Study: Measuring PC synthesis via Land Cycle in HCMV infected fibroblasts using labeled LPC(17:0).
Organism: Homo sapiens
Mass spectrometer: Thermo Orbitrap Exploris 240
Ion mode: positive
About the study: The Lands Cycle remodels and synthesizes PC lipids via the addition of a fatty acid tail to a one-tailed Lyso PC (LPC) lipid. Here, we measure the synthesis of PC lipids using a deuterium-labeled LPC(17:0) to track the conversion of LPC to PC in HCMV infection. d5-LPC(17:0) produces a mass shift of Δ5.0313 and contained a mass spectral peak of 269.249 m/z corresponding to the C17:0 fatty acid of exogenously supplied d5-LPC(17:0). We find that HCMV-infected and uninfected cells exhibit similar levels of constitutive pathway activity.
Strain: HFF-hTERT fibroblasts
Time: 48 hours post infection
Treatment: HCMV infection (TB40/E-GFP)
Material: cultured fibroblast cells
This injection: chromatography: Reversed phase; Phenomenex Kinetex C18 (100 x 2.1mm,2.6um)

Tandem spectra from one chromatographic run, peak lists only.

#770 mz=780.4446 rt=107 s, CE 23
110.9812 5
174.8960 4
196.8654 8
198.8620 8
202.0889 10
254.8231 29
256.8208 24
258.8172 5
312.7826 15
314.7795 22
370.7411 19
372.7372 31
374.7346 12
428.6999 36
430.6964 100
432.6933 57
481.9469 5
486.6583 19
488.6549 71
490.6515 56
539.4694 4
544.6157 13
546.6126 64
548.6091 62
554.8202 4
604.5679 22
606.5677 42
664.5247 9

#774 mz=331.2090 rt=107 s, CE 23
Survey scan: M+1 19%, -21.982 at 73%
331.2090 100

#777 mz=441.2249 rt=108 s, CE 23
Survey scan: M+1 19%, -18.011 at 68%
60.9810 2
85.1105 2
106.9434 2
316.7040 2
371.2172 2
441.2245 100

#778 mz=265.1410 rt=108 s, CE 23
81.9756 2
128.9631 2
140.8202 2
228.9679 2
247.1310 2
265.1409 100

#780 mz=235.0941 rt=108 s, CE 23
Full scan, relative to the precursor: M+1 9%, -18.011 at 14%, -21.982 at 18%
65.9850 1
102.8688 1
179.1069 2
228.9639 3
235.0940 100

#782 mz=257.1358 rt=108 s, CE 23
60.0272 1
65.0181 1
80.9479 3
82.9449 1
138.9066 1
228.9577 1
257.1360 100

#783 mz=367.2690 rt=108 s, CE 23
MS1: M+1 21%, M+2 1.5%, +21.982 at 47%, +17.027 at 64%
65.9959 57
86.9514 61
97.8645 51
139.8761 59
168.8255 57
183.8058 58
203.0853 81
228.9727 100
264.9403 57

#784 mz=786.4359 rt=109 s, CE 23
82.9450 11
135.9249 10
198.8620 13
200.8599 11
228.9603 12
256.8210 34
258.8177 25
316.7771 19
322.8728 11
374.7352 38
376.7327 27
430.6978 16
432.6937 77
434.6901 100
436.6864 22
490.6505 24
550.6079 53
552.6039 75
554.6005 10
608.5626 13
610.5627 27
670.5143 13
784.8209 12

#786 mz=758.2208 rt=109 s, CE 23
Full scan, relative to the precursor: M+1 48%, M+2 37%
91.0356 7
101.0484 5
149.0449 16
167.0553 9
189.8649 5
221.0845 15
225.0429 14
228.9619 8
239.0950 22
281.0501 41
287.3586 7
299.0613 100
339.4025 6
341.0181 12
349.7722 6
355.0698 40
359.0283 39
389.7355 5
415.0370 36
429.0878 56
448.7609 5
475.0030 6
503.1069 60
570.7839 6
758.2232 6

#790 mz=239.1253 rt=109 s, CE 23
51.9355 4
221.1536 5
225.0433 7
239.1258 100

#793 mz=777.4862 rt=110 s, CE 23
220.0910 53
228.9668 76
285.3122 61
288.9385 52
428.6992 100
430.6981 66
488.6533 75
546.6143 92
695.0258 54

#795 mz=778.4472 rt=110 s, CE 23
196.8658 12
233.2322 10
254.8235 41
256.8215 21
267.8846 9
312.7820 10
370.7417 26
372.7378 24
428.6993 61
430.6958 100
486.6564 45
488.6560 76
544.6177 36
546.6121 68
602.5745 11
604.5720 29
683.9258 12

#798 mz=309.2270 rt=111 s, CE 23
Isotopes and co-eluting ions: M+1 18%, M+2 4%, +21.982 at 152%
59.0491 34
80.9477 35
112.8772 27
140.9249 29
174.0581 100
205.1717 25
228.9653 50
235.8761 28
263.1205 51
309.2255 60

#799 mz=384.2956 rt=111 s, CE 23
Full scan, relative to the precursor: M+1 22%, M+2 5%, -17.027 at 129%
80.8868 73
82.9937 68
228.9669 100
238.0065 68
324.9793 69
366.6762 67

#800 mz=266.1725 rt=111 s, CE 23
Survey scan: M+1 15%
266.1724 100

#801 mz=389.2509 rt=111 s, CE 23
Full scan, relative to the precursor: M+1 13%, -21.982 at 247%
53.9021 1
61.9343 1
221.8833 1
294.2629 1
311.1363 2
321.7686 1
353.0762 1
389.2508 100

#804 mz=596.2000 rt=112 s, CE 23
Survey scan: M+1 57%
596.1996 100

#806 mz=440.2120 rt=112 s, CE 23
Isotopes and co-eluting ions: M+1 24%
65.0971 1
66.5641 1
298.7993 1
440.2119 100

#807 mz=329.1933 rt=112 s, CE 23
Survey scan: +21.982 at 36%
168.0826 4
179.2288 3
228.9683 6
259.0610 3
305.0604 3
329.1928 100

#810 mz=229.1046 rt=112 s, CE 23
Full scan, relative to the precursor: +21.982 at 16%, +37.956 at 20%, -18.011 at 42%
61.0887 1
88.9856 1
229.1046 100

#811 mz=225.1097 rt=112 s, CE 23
84.0995 2
111.9789 2
175.1916 2
207.1375 3
225.1107 100

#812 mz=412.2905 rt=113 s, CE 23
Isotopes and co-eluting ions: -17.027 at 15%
70.9100 94
195.8505 94
241.9859 100
260.8103 79

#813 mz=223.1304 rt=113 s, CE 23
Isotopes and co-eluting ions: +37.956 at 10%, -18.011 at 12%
66.9223 3
75.8926 3
109.1012 3
141.8481 3
177.1265 3
181.1001 4
187.1482 4
191.1054 4
223.1313 100

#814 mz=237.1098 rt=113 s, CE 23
108.0323 5
120.1135 5
180.1538 4
219.1380 8
219.1753 6
228.9657 6
237.1102 100

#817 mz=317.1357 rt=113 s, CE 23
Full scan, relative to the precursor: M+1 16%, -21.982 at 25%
56.0678 1
81.9297 1
113.9454 1
189.1326 1
215.9456 1
228.9646 1
299.1640 1
317.1360 100

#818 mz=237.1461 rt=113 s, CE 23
60.0913 3
73.0742 3
94.0159 3
104.0951 3
121.1097 3
176.0496 3
188.1716 3
209.1170 3
228.9670 5
237.1468 100

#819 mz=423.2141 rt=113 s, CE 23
62.9258 3
113.0595 4
151.8860 3
186.9592 3
189.8532 4
193.9568 3
202.0657 6
228.9636 6
251.3053 3
254.8254 3
423.2141 100

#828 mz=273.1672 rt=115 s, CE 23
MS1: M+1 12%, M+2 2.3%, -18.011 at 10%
273.0911 7
273.1671 100

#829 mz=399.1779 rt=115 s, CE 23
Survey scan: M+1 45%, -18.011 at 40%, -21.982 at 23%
50.0028 2
122.0727 2
226.1648 2
228.9623 2
247.0538 2
311.7245 2
348.2740 2
359.1975 2
368.9575 2
399.1773 100

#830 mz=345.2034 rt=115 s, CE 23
84.9838 2
85.0682 2
90.8617 2
219.0963 2
236.1880 2
345.2062 100

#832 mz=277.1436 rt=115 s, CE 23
149.0229 4
180.0336 2
221.0810 4
228.9695 2
235.1691 6
259.1681 3
277.1412 100

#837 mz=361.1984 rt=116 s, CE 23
69.0657 4
113.0655 4
148.1799 4
195.1081 4
290.2494 4
361.1988 100

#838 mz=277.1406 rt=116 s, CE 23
83.9723 2
94.0906 2
100.9877 2
149.0235 6
221.0800 4
235.1692 7
262.9707 2
277.1412 100

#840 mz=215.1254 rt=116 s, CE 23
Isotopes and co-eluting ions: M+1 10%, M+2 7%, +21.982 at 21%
53.0043 1
187.0153 1
201.0246 1
215.1253 100

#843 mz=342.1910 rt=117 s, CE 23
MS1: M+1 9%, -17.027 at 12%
201.0193 48
202.0891 100
225.7638 61
228.9592 58
228.9724 69
244.2670 55
342.1961 71

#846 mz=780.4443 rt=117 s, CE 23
83.0097 4
196.8654 7
198.8623 8
228.9707 9
254.8227 18
256.8206 19
312.7825 12
314.7794 19
370.7412 13
372.7384 30
374.7355 13
422.1196 4
428.7002 30
430.6963 100
430.7333 6
432.6927 52
432.7262 4
486.6570 10
488.6560 65
490.6527 46
544.6164 7
546.6138 59
548.6096 44
604.5739 16
606.5693 25
662.5298 4
664.5266 11
702.1165 4

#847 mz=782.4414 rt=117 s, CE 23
196.8654 9
198.8625 11
228.9570 8
228.9723 11
254.8240 20
256.8202 27
258.8183 9
312.7820 6
314.7794 17
316.7771 13
370.7413 10
372.7378 39
374.7352 21
376.7329 6
428.7005 11
430.6964 86
432.6935 100
434.6901 28
488.6549 39
490.6520 73
546.6125 31
548.6111 73
550.6079 45
604.5714 7
606.5697 31
608.5650 27
664.5297 5
666.5280 11

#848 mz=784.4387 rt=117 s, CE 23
196.8663 7
198.8626 13
254.8245 10
256.8200 25
258.8187 12
314.7800 16
316.7769 9
372.7375 25
374.7352 23
376.7335 13
428.7016 6
430.6965 50
432.6938 100
434.6901 64
436.6873 8
488.6557 17
490.6524 66
520.0916 5
546.6145 6
548.6102 40
550.6077 69
552.6030 29
606.5724 16
608.5647 38
610.5632 20
666.5257 9
668.5197 7
682.2899 5

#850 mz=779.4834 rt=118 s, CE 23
174.0511 24
420.8462 26
428.7001 42
430.6974 88
432.6925 55
482.0567 25
488.6578 57
490.6516 59
546.6131 70
548.6115 100
604.5660 28

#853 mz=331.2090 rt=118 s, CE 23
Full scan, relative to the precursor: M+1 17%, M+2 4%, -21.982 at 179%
104.9840 1
228.9649 1
260.8400 1
331.2089 100

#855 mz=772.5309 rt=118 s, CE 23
80.9481 62
112.0795 35
199.8808 34
221.0844 52
228.9690 100
318.7449 40
424.6792 65
624.5932 40

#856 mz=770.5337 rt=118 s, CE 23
228.9578 81
288.9586 90
291.8703 82
332.9978 86
429.8398 80
458.9347 100
485.4746 82

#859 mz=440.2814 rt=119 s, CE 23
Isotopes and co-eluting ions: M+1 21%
129.0082 8
228.9660 10
311.1294 100
402.3431 7

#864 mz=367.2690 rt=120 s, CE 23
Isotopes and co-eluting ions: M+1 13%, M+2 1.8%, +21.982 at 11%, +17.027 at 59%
69.0487 42
80.9479 93
160.0427 44
228.9603 92
309.1049 100

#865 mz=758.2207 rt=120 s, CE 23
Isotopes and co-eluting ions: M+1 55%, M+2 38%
80.9481 6
117.8447 5
149.0452 16
150.8222 5
165.2041 6
167.0558 10
172.8073 5
206.8758 6
221.0845 20
228.9662 6
232.0454 5
237.8897 5
239.0952 17
281.0506 45
292.2725 5
295.1044 13
299.0617 100
341.0179 13
355.0698 40
359.0281 28
369.1232 7
415.0362 45
429.0884 59
503.1074 55
758.2206 8

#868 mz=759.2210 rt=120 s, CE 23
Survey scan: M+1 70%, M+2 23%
80.9478 28
150.8128 13
172.9142 14
221.0841 15
225.0429 24
271.1206 15
281.0512 49
282.0511 28
299.0615 100
300.0623 57
342.0176 17
355.0705 41
356.0706 43
359.0287 37
360.0298 37
415.0375 37
416.0387 37
429.0886 40
430.0900 67
435.0426 15
503.1069 23
504.1080 53
574.2518 15
646.9392 13
759.2200 21

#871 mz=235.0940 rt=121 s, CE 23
56.0386 3
67.8897 3
110.0863 3
175.1479 5
179.1065 5
189.1641 4
217.1586 6
217.1942 4
223.8569 3
228.9660 10
235.0940 100

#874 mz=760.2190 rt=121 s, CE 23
80.9479 34
222.2688 17
239.0956 20
254.7362 18
257.0740 21
281.0511 48
282.0518 20
283.0513 20
299.0617 85
300.0627 36
301.0583 42
323.9691 20
355.0700 32
356.0708 26
357.0692 24
359.0289 28
413.4129 21
415.0367 23
416.0355 28
417.0350 36
429.0878 29
431.0873 56
439.3115 20
490.8598 20
504.1104 28
505.1089 100
526.5266 21
760.2178 28

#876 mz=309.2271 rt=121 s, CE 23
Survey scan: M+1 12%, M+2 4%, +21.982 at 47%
58.9711 24
80.9478 54
129.9351 24
174.0582 100
203.2208 28
234.9243 22
263.1207 24
291.1581 38

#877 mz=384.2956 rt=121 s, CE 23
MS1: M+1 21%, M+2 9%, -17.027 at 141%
110.9329 74
266.8658 100
331.0684 81
381.4649 80

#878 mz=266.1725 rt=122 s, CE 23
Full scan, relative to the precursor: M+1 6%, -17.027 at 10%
107.0490 2
187.9633 1
202.0657 2
202.9734 1
228.9553 1
266.1721 100
